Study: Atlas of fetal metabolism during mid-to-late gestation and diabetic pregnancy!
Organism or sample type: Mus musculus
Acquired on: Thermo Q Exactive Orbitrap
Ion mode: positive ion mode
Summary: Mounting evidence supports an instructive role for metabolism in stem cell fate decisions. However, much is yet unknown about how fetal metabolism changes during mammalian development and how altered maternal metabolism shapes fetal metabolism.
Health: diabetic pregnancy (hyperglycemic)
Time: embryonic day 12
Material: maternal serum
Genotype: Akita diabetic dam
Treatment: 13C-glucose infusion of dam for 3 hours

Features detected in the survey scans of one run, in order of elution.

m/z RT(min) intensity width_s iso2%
133.0968 8.16 6.5e4 12 -
115.0866 8.16 5.7e4 12 -
176.1292 8.21 2.6e5 12 -
176.0947 8.21 2.2e5 12 -
176.0786 8.21 2.1e5 19 -
176.0424 8.21 1.8e5 19 -
363.0342 8.21 1.0e5 12 -
212.1299 8.21 9.8e4 25 -
158.0444 8.21 8.5e4 25 -
387.1891 8.21 8.2e4 16 -
212.0631 8.21 7.6e4 19 -
651.1079 8.21 5.4e4 16 -
177.0865 8.21 5.2e4 61 -
240.1416 8.21 4.9e4 99 -
158.0919 8.21 4.7e4 12 -
150.0861 8.21 2.9e4 31 -
74.0605 8.21 2.5e4 42 -
334.0813 8.27 2.5e5 22 -
351.1076 8.27 9.9e4 16 -
161.0916 8.27 6.4e4 13 -
238.0915 8.27 4.8e4 28 -
726.2103 8.27 4.5e4 25 -
726.0671 8.27 3.5e4 22 -
354.0104 8.31 3.6e5 16 -
669.0692 8.31 1.0e5 37 -
255.0457 8.31 5.9e4 19 -
230.1395 8.31 5.8e4 99 -
245.1124 8.31 5.2e4 16 -
673.0644 8.31 4.8e4 13 -
270.0996 8.31 3.6e4 12 -
366.1687 8.31 2.7e4 19 -
188.1278 8.31 2.6e4 90 -
101.0711 8.31 2.4e4 29 -
106.0864 8.37 1.2e5 22 -
235.1288 8.37 1.1e5 13 -
212.1265 8.37 1.1e5 19 -
163.0596 8.37 7.0e4 16 -
88.1124 8.37 6.4e4 22 -
213.0935 8.37 6.2e4 119 -
226.0371 8.37 5.2e4 13 -
